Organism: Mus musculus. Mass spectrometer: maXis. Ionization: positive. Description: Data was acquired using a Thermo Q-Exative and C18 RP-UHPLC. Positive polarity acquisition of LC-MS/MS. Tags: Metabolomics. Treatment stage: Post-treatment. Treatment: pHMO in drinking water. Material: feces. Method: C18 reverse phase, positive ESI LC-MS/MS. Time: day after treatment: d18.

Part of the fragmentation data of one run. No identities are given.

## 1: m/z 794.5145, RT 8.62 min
101.0941:2 108.0859:4 115.0728:2 117.0894:3 137.1074:2 157.0997:3 157.1242:2 159.1397:3 175.1336:4 215.1409:3 235.1665:2 429.2692:3 447.2923:2 521.2962:4 563.3776:2 638.8323:2 696.4071:2 707.6715:2 724.1391:2 732.1363:2 752.4422:2 758.5064:2 765.5051:4 766.0098:2 791.5062:3 791.8380:3 792.1716:4 794.5148:100

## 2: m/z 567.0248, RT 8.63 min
96.9974:13 115.0882:13 117.0919:13 133.0875:13 158.9635:17 175.1323:21 186.1229:12 226.9516:20 233.1740:16 319.1436:14 327.2284:16 330.2417:13 331.2070:15 349.1753:22 360.2131:13 365.1911:18 371.2418:20 389.2483:27 418.2658:13 447.2927:21 448.2487:13 448.2950:16 484.7861:12 505.3147:20 520.8431:14 539.8231:15 563.3621:28 567.0234:100

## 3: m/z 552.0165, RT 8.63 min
79.0658:12 107.0854:10 108.0814:10 158.9704:9 240.9137:9 275.1140:22 295.1819:8 331.2032:10 333.1473:14 359.6996:10 381.7172:9 389.2475:17 391.1937:11 409.2364:9 414.2909:10 417.2549:9 429.2824:11 432.2612:9 439.2452:8 440.2624:9 505.3360:13 514.7905:9 532.6677:9 533.6745:9 534.0190:8 546.6806:8 550.3417:11 552.0156:100

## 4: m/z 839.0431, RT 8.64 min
79.0640:5 115.0762:9 117.0897:9 132.9860:5 144.0746:6 166.0865:6 180.0878:6 186.1202:7 226.9481:5 313.1885:7 328.2145:6 371.2379:7 372.2406:7 377.1864:7 389.2389:5 435.2260:8 635.6857:7 681.1082:6 726.4108:8 758.9564:6 770.4292:6 776.8450:6 810.0331:6 815.5739:6 816.8461:6 835.0244:6 837.5251:8 839.0405:100

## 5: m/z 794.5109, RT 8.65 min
97.0636:1 104.0397:1 115.0736:1 117.0887:3 147.0637:2 157.1145:2 175.1304:4 186.1207:2 391.2238:1 432.2264:1 463.2619:3 505.3164:3 521.2994:2 695.4317:1 703.4443:1 709.4308:2 721.9393:1 732.4708:1 753.4641:1 757.4860:2 765.5124:2 766.0146:1 771.4804:1 791.4916:1 792.1691:2 792.5340:2 792.9799:1 794.5115:100

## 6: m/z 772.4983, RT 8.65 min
87.0403:2 99.0846:2 115.0717:3 117.0859:3 147.0649:2 157.1013:2 157.1224:2 166.0859:1 175.1313:3 177.1104:2 186.1221:2 233.1275:1 233.1733:3 234.1910:2 361.1821:2 387.2234:1 419.2273:2 447.2852:2 448.2939:2 477.2662:2 522.8665:1 535.3503:1 675.0798:2 713.1265:2 744.5026:1 752.3247:2 768.4591:2 772.4977:100

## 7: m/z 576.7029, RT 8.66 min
87.0421:16 97.0655:14 103.0394:19 113.0959:13 133.0853:20 144.0740:13 155.0638:13 278.8979:13 280.9083:12 284.0877:12 291.1948:13 301.1381:33 311.1781:13 327.2195:12 361.2267:12 393.3658:12 396.2493:14 402.7737:16 447.2942:13 454.2625:20 574.0225:20 574.3506:17 574.3881:18 576.7028:100

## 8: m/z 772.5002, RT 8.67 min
103.0392:1 108.0839:2 115.0769:2 117.0907:2 155.0986:2 157.1037:1 175.1298:2 205.1019:1 215.1235:2 303.1411:1 361.1813:2 389.2439:1 419.2176:1 448.3005:1 477.2648:1 505.3294:1 535.2977:1 536.3061:1 563.3712:1 621.4128:1 679.4676:1 709.4268:2 715.4434:1 743.4966:2 743.9966:1 767.4735:1 769.4613:2 772.4993:100

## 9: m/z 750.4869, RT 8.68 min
101.0963:1 104.0479:1 115.0750:2 117.0903:2 137.1092:1 159.1353:2 175.1346:2 186.1359:2 291.2132:1 317.1511:1 375.1925:2 389.2529:2 447.3044:2 505.3388:1 514.2658:1 688.7688:2 693.1269:2 693.4418:1 698.0667:1 708.2089:1 721.4818:3 721.9681:2 747.2031:1 747.4763:5 747.8087:12 748.1412:5 748.4814:2 750.4864:100

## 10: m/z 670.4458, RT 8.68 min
117.0887:5 130.0764:2 313.1964:4 332.1800:2 344.1518:2 371.6691:2 387.2302:3 447.2837:2 487.3165:2 490.8306:3 559.6111:2 576.7072:3 610.0641:6 610.1164:4 610.4078:6 610.4915:2 610.7336:6 611.0900:2 614.7411:4 615.0788:3 625.0725:2 646.6927:3 667.0981:2 667.3948:3 667.5140:2 668.4003:3 668.7466:4 670.4482:100

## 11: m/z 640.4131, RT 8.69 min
89.0575:8 172.1091:6 255.1509:9 301.2103:9 353.1868:7 371.2438:9 381.2318:6 389.2419:6 404.7194:6 461.2780:7 462.2563:17 463.2867:6 469.3017:7 487.3267:7 509.2874:8 549.3315:8 580.7321:9 581.7177:9 585.3848:12 585.7269:7 593.3843:6 609.3744:10 616.0441:10 634.3062:7 637.7161:10 638.4007:7 638.8152:6 640.4118:100

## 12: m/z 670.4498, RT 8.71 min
103.0377:2 117.0932:2 133.0810:1 144.0768:2 157.1104:2 233.1701:3 319.1726:1 338.1893:1 389.2472:1 432.2452:1 447.2823:1 505.3342:2 545.3746:1 563.3711:2 610.0593:3 610.4004:3 610.7542:2 611.0822:1 614.7386:2 615.0704:5 622.4086:2 625.3980:1 625.7200:2 627.3521:1 663.5817:1 666.3345:1 668.7360:4 670.4512:100

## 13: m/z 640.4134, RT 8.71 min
87.0432:7 124.0845:7 144.0757:14 166.0889:7 197.1095:8 201.1295:7 217.0664:7 255.1547:11 329.1800:8 371.2287:9 373.2196:10 375.2349:10 447.2906:10 505.3296:8 526.3010:9 564.3847:7 580.7123:11 581.0450:12 585.3853:15 585.7082:8 615.7181:11 621.4187:8 637.3906:13 637.7225:14 640.4136:100

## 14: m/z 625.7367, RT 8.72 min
85.1003:13 103.0366:13 115.0732:15 177.1102:15 195.1063:11 259.1683:12 331.2825:11 389.2362:21 451.2092:14 477.3002:20 491.2235:11 498.2777:16 505.3250:20 527.3116:14 536.3362:12 557.8361:16 566.0497:14 571.0470:17 585.3527:11 600.7000:12 601.0788:16 620.1777:11 622.0250:13 623.0316:32 623.3737:20 624.0372:23 625.7366:100

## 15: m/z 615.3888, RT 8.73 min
103.0408:8 122.0623:6 133.0879:9 143.0670:6 151.0777:7 157.1000:7 195.0964:6 265.1653:6 316.1840:7 337.1305:6 360.1863:6 375.2586:6 389.2426:10 407.2164:8 409.2687:6 447.2943:11 462.2714:6 465.2210:7 505.3423:7 509.2953:6 524.3563:6 545.3695:7 546.3353:8 561.5994:7 565.3698:7 612.6453:6 613.4225:8 615.3873:100

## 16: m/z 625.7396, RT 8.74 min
87.0444:5 89.0628:4 103.0751:5 106.9929:4 115.0790:5 158.9679:4 177.1135:5 255.1530:5 347.1706:6 360.2014:4 389.2457:4 447.2924:4 448.2928:4 493.9994:4 549.8480:4 570.7123:5 571.0421:6 585.8444:4 605.7238:4 607.3939:4 610.4102:4 622.0242:4 622.7099:6 623.0313:11 623.3838:5 623.7143:5 624.0301:5 625.7379:100

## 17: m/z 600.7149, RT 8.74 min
103.0428:7 117.0888:11 175.1322:11 177.1112:9 186.1287:7 319.1376:7 389.2542:8 389.7539:8 396.0809:9 419.2655:9 447.2930:9 505.3291:13 506.3325:7 555.8478:7 563.3730:8 577.0768:7 578.6921:7 579.0173:9 581.7267:11 585.3633:9 595.3533:7 597.7215:8 598.8776:7 600.7128:100

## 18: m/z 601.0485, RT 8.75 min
101.0977:6 103.0357:7 117.0900:7 133.0839:8 180.0865:8 290.2162:5 313.1935:8 331.2102:6 349.1797:6 352.2243:6 363.1657:10 389.2480:6 396.2181:6 429.2695:6 431.7836:5 448.2836:8 487.3093:7 498.3151:7 523.2624:11 537.2792:7 562.3673:7 564.3738:8 581.7096:7 595.3201:8 601.0473:100

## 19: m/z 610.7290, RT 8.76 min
87.0443:6 166.0912:6 175.1308:14 389.2327:6 427.9144:6 437.2399:6 451.2557:7 453.2667:6 476.2800:8 496.2843:7 509.2751:7 561.3443:7 563.8434:8 564.3586:7 586.0361:8 591.0358:7 592.3657:8 607.1771:6 608.0364:20 608.7062:14 609.0451:15 610.7244:100

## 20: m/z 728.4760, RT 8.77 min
103.0346:3 108.0825:2 110.9690:2 134.0633:2 157.1009:3 157.1299:2 177.1136:3 206.1336:2 210.1287:2 367.2757:2 371.2004:2 373.2293:2 389.2278:3 447.2781:2 506.3429:2 554.3811:2 563.3309:2 593.3844:2 664.1044:2 673.4509:4 673.7687:3 674.1164:2 699.4735:7 699.9760:4 704.4454:2 704.7881:2 724.7743:2 728.4733:100

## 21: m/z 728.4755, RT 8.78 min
117.0541:2 136.0639:1 175.1295:2 206.1420:2 261.1466:2 313.1961:2 331.1651:2 331.1966:2 371.2345:2 389.2156:2 389.2574:2 418.2407:2 447.2768:3 533.3293:2 563.3304:2 583.4792:1 622.3897:2 662.7675:2 668.4256:2 668.7581:2 674.1089:2 699.4732:3 699.9703:3 703.4521:3 703.7855:3 725.7866:2 726.4241:2 728.4750:100

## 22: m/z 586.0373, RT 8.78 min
117.0888:16 160.0472:5 168.1035:5 184.8879:5 255.1562:6 313.1959:7 331.2031:5 351.2269:7 389.2523:10 402.2841:4 447.2878:10 461.2675:5 473.3204:4 490.3076:5 493.2546:4 505.3269:5 551.2987:4 563.3683:7 565.2803:5 567.0331:8 567.3695:6 569.1802:5 576.3834:4 586.0355:100

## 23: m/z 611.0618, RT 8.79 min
117.0913:11 133.0844:9 233.1705:6 255.1514:8 313.1969:6 389.2480:10 407.1815:14 437.2354:7 438.2368:6 447.2869:9 484.2778:6 503.3112:6 504.3026:9 505.3301:15 517.2598:6 586.3597:9 591.0538:6 608.0292:13 608.3632:6 609.3732:6 611.0590:100

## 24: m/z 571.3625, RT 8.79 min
90.0635:7 90.9771:7 99.0810:10 108.0839:15 175.1337:9 233.1837:7 275.1102:7 284.2882:8 301.2119:7 331.2077:10 333.1848:7 367.2188:8 371.2405:8 389.2472:13 391.2227:8 445.2751:7 447.3101:9 449.2568:6 488.3021:8 507.2713:8 519.3055:7 541.3478:7 552.0115:7 552.3604:12 555.3453:7 568.5612:7 569.5281:10 571.3605:100

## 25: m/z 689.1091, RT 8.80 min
89.0567:3 144.0760:5 175.1326:5 221.0000:3 233.1691:4 246.1504:3 349.2038:3 351.2249:3 403.2446:4 411.2490:3 433.2892:4 444.2794:5 491.3070:5 521.3188:3 523.3088:3 593.3782:3 629.4132:13 629.7523:13 630.4114:5 634.1016:5 634.4191:5 634.8580:3 655.3686:4 686.0873:6 686.4203:4 686.7581:4 687.4207:5 689.1109:100

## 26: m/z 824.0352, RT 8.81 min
103.0377:2 108.0847:2 115.0735:3 117.0888:4 157.1027:2 157.1212:2 163.0943:2 175.1296:2 179.0950:2 205.1268:2 207.1161:2 233.1722:2 244.1703:2 372.1252:2 372.2556:2 387.2393:2 447.2951:2 675.0956:2 723.7943:2 781.8436:3 787.5140:2 788.0270:3 794.5284:3 802.8246:2 820.4958:2 821.0608:2 821.5228:2 824.0331:100

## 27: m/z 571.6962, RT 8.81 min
87.0459:11 103.0384:14 133.0830:15 183.0782:11 215.1634:15 240.9195:15 284.2922:13 302.1380:11 313.1953:12 322.8655:14 324.8725:21 331.2148:13 333.1517:17 344.2070:11 365.2240:12 367.2180:12 371.2244:16 389.2431:13 391.1871:14 436.1701:12 438.8563:11 445.2722:12 447.2882:24 480.3171:19 537.3200:15 549.3533:25 569.5485:15 571.6952:100

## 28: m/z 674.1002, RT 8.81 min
87.0424:4 91.0566:6 133.0836:4 267.1653:3 305.1544:3 405.2113:3 432.2585:4 491.3050:4 521.3248:3 535.3385:3 549.0331:4 614.7267:9 615.0699:11 615.4007:12 619.4166:4 625.3821:5 627.3495:3 641.4247:7 653.0945:4 668.4170:3 669.3960:7 670.4471:13 670.9512:24 671.4523:14 671.7457:7 671.9546:6 672.0833:4 674.0967:100

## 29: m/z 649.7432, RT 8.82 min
103.0374:7 115.0775:5 117.0929:10 175.1318:5 209.1322:6 363.1968:5 389.2134:7 401.7368:5 403.7568:6 405.2452:9 425.7455:6 436.2698:5 442.8990:6 447.2843:7 454.2690:7 477.2939:5 484.7888:8 493.2899:6 497.8138:7 507.2954:6 569.3641:5 595.3837:11 598.2198:5 626.0966:6 630.0673:7 649.7423:100

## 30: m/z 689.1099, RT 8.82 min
115.0734:11 117.0876:10 175.1355:8 313.1896:6 349.1744:6 388.2453:6 397.2266:7 446.2753:6 447.2856:9 477.2987:6 490.2844:7 505.3291:9 596.3834:6 622.3687:7 629.4151:26 629.7489:13 630.0858:13 630.7644:9 634.0885:13 634.4343:9 634.7484:7 635.4229:6 656.8071:7 677.6031:7 686.0854:7 686.7505:9 687.4137:8 689.1131:100

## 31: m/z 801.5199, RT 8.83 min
108.0822:4 115.0760:2 117.0884:4 117.1097:2 157.1011:1 175.1321:2 186.1230:2 215.1470:2 233.1705:2 255.1506:1 361.1757:1 367.2741:2 389.2482:1 419.2153:2 448.2883:2 505.3271:1 621.4152:1 649.3636:2 651.3738:1 709.4259:2 723.4630:2 752.8367:1 766.0096:2 772.5046:1 773.5167:2 781.4852:2 799.4802:1 801.5182:100

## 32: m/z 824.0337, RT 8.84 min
99.0772:2 117.0883:4 175.1308:3 221.1352:2 252.1397:2 271.1144:2 290.1236:2 331.1981:2 389.2378:3 390.2470:2 405.2056:2 405.2536:2 463.2457:2 623.4003:2 632.9240:2 666.4091:2 667.4316:2 668.4172:2 737.0584:2 764.7800:2 766.5128:2 766.8192:2 781.4919:3 794.5233:3 795.8710:2 806.6810:2 822.0343:2 824.0350:100

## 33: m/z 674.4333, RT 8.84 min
102.0619:6 133.0832:7 275.1423:5 361.1356:5 391.2318:5 403.1645:5 447.2758:5 455.2456:5 507.3138:7 562.3599:6 614.7348:12 615.0781:7 615.4055:10 615.7477:12 619.4165:6 619.7349:5 620.0641:5 649.7260:5 656.9404:5 670.4471:6 670.9519:20 671.4103:11 671.4507:15 671.7355:7 671.9513:5 672.4042:12 672.9298:5 674.4328:100

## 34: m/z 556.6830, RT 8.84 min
92.0551:22 168.1262:24 222.9042:40 224.9145:21 240.9149:26 260.0803:25 301.1627:21 301.2135:20 312.8669:26 313.1922:23 319.1763:32 347.1597:24 373.2323:21 377.2123:32 417.1708:20 421.2084:20 429.3172:20 448.2856:35 461.2907:19 467.3038:29 490.2988:23 490.8033:20 493.2844:26 501.3455:19 516.9191:20 538.0237:26 553.0223:28 556.6838:100

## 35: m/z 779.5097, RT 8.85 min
99.0779:2 103.0360:2 104.0436:2 117.0888:2 137.1113:2 175.1338:4 233.1709:2 319.1430:1 331.2090:2 375.1986:1 433.2459:3 484.3899:1 506.3253:2 521.2899:1 536.3276:1 563.3478:2 564.3677:2 717.8945:1 722.1326:3 722.4840:2 723.4475:2 728.5021:2 740.8683:1 743.4864:2 750.5034:4 751.0131:2 776.5034:2 779.5060:100

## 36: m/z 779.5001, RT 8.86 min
108.0828:2 117.0898:3 118.0982:2 157.1201:2 166.0855:1 233.1665:2 313.1951:1 317.1544:1 367.2064:1 375.1875:2 389.2443:2 419.2449:2 433.2326:2 448.2855:1 480.8181:2 607.3591:2 622.4003:1 683.4285:1 717.7988:2 722.1532:3 722.4601:1 723.4665:2 737.4803:2 750.4942:3 750.9982:2 772.5502:2 776.5836:1 779.4996:100

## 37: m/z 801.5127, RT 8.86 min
99.0794:1 143.0627:1 175.1302:2 291.2058:2 303.1405:1 361.1735:2 361.2180:2 389.2444:2 419.2147:2 447.2927:2 563.3788:2 621.3879:1 651.3789:2 729.0973:1 737.4932:2 738.2620:1 738.4618:2 741.8225:1 748.4516:2 752.1257:2 752.4631:2 752.8123:2 753.4962:1 767.4721:2 773.0245:2 773.9824:1 795.4496:1 801.5130:100

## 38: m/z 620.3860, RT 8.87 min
87.0414:6 109.0701:6 115.0733:12 117.0895:10 175.1354:6 304.9959:6 331.9456:9 377.2086:7 389.2400:6 393.9691:12 413.9872:7 415.9665:6 417.2461:7 424.2477:7 456.9778:7 468.2943:6 474.7780:6 477.9739:15 480.2995:6 505.2885:6 539.9978:18 545.3589:6 558.0480:7 596.0414:7 596.3619:8 601.0380:10 601.3788:10 620.3857:100

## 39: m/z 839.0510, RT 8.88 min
117.0928:4 157.0944:2 157.1214:4 175.1306:6 206.1359:4 221.2103:3 226.9505:3 292.9895:3 313.1926:3 314.0540:2 435.2580:3 437.1838:2 447.2978:3 600.3848:2 609.3635:3 621.4094:3 650.4125:3 667.4199:7 669.4127:3 725.4431:4 752.1217:2 781.8336:4 787.0312:2 835.0172:3 835.5279:3 836.0156:5 837.5226:12 839.0475:100

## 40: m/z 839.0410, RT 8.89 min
103.0386:2 107.9610:2 117.0889:5 127.1116:2 162.0973:2 175.1275:3 177.1089:3 186.1191:5 261.1201:3 331.1613:3 383.1153:2 389.2319:3 429.2784:2 433.2350:2 447.2745:3 468.7925:2 505.3300:2 542.2886:2 609.3611:2 725.4375:2 772.5185:3 831.0864:2 835.5040:3 835.9985:3 836.7039:2 836.9001:3 837.5108:14 839.0416:100

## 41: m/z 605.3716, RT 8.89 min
109.0710:7 109.0876:7 115.0717:7 117.0536:5 117.0866:7 122.0659:6 197.1123:9 226.9420:6 261.1266:7 271.1394:6 316.1325:5 320.1371:6 349.1752:9 352.2001:6 374.6952:6 388.7232:5 407.2166:7 411.7229:5 435.2428:7 487.2954:11 505.3215:7 520.3272:6 554.0079:6 563.3644:8 564.3638:7 581.3586:8 603.3711:8 605.3679:100

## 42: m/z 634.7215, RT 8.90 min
188.0963:6 226.9480:9 233.1688:7 250.0370:6 255.1531:8 313.1975:7 334.1868:6 350.2129:7 363.1878:9 389.2430:8 404.2246:7 419.2571:6 445.2617:6 447.2707:8 448.2650:6 462.2670:8 465.2090:6 477.2884:10 491.3081:6 495.2635:7 496.3099:7 507.3086:6 535.3321:7 592.3611:6 615.7212:9 621.3973:8 631.4146:7 634.7194:100

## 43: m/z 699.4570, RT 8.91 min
103.0344:1 115.0709:1 117.0885:1 133.0847:2 215.1571:1 226.9482:1 233.1771:1 313.1873:1 331.1941:1 375.1414:1 389.2415:2 390.2516:1 418.2402:1 447.2822:1 513.2826:1 563.3688:1 621.3236:1 621.3963:1 623.3651:1 644.7404:1 667.3966:1 674.0938:1 679.4349:1 695.4290:1 697.1959:1 697.6189:1 697.7377:1 699.4577:100

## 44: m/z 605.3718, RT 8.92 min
103.0353:7 115.0728:11 117.0862:9 139.0728:7 175.1268:8 177.1086:9 233.1674:7 316.1830:7 343.1956:12 363.1875:7 386.2429:7 389.1943:8 389.2364:13 403.2732:7 421.2247:8 447.2775:9 448.2633:7 487.3070:7 493.2492:7 505.2780:10 519.3095:7 548.3196:9 551.3152:10 555.3417:8 565.3049:7 583.0244:7 589.4115:9 605.3726:100

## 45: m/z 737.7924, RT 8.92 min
81.0276:5 108.0824:7 147.0936:5 166.0845:8 177.1091:7 288.1377:5 424.2583:7 482.8033:6 505.3329:5 525.2748:5 563.3593:7 583.3522:5 678.0961:11 678.4167:12 678.4490:9 678.7715:6 684.4098:5 685.7441:6 689.4243:6 690.7332:5 699.4534:18 699.9515:6 700.4634:12 734.4319:7 734.7774:10 735.4730:22 735.9714:14 737.7924:100

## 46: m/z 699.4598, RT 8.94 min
89.0570:1 117.0544:1 133.0840:2 175.1288:1 233.1721:1 255.1519:1 331.2023:1 332.2086:1 363.1858:1 373.2200:1 374.2243:1 375.2169:1 378.2111:1 389.2424:2 390.2468:1 410.2169:1 418.2340:1 447.2809:2 505.3207:2 563.3683:1 621.4079:1 639.0832:1 674.0967:1 674.4315:1 678.7486:1 680.4684:1 697.6934:1 699.4603:100

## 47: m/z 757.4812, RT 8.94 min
87.0417:3 117.0544:4 147.0955:3 186.0995:2 233.1724:3 371.1963:2 389.2043:3 389.2391:4 428.4471:2 447.2801:3 477.2938:2 505.2767:2 549.3328:2 621.4150:3 651.4052:2 697.4586:3 697.7841:4 698.1125:5 700.4062:2 719.4783:2 728.4828:5 728.9868:3 729.4812:3 737.4630:2 737.8082:2 754.4600:2 755.4283:2 757.4833:100

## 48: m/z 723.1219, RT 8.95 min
115.0746:4 117.0877:6 131.0649:5 133.0841:10 144.0743:7 233.1723:5 305.1483:5 393.1953:4 396.2264:5 397.2256:7 419.2347:6 462.7805:6 491.3006:5 504.2960:5 565.3406:4 595.3545:4 606.1238:4 611.3511:6 663.4344:11 663.7589:14 668.0908:5 720.1225:5 720.4328:9 720.4684:9 720.9705:9 721.1013:5 721.4739:54 723.1209:100

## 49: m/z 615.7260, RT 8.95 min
87.0422:8 99.0828:6 133.0834:7 329.2377:100 330.2389:8 331.1794:7 335.2096:7 377.2030:8 389.2349:8 421.1963:9 447.2861:7 451.2420:7 483.7801:8 491.2865:8 505.3257:6 540.2986:9 590.6888:8 591.0345:8 613.0292:8 613.4306:21 615.7247:69

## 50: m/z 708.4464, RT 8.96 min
108.0836:4 115.0725:7 117.0894:5 133.0832:4 175.1296:4 313.1882:4 367.3081:7 375.2277:4 377.1659:4 381.7195:4 387.2277:4 419.2165:5 483.2927:4 563.3650:4 585.3478:5 625.3597:7 639.3286:4 648.7509:7 649.0917:8 653.4243:10 670.4367:12 670.9418:6 671.4402:4 683.4247:4 685.4246:4 705.4260:4 706.4531:20 708.4484:100

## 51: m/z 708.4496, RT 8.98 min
87.0419:6 147.1020:5 159.0985:5 177.1131:5 255.1476:5 303.1304:6 305.1569:5 390.2154:6 433.2909:5 447.2897:6 477.2731:7 484.7925:6 487.3182:5 505.8333:5 583.3171:5 623.3807:6 648.7495:8 649.0873:13 649.4196:5 653.4184:12 653.7649:7 665.4289:6 670.9452:6 689.0891:5 705.7876:6 706.4468:28 706.8813:5 708.4476:100
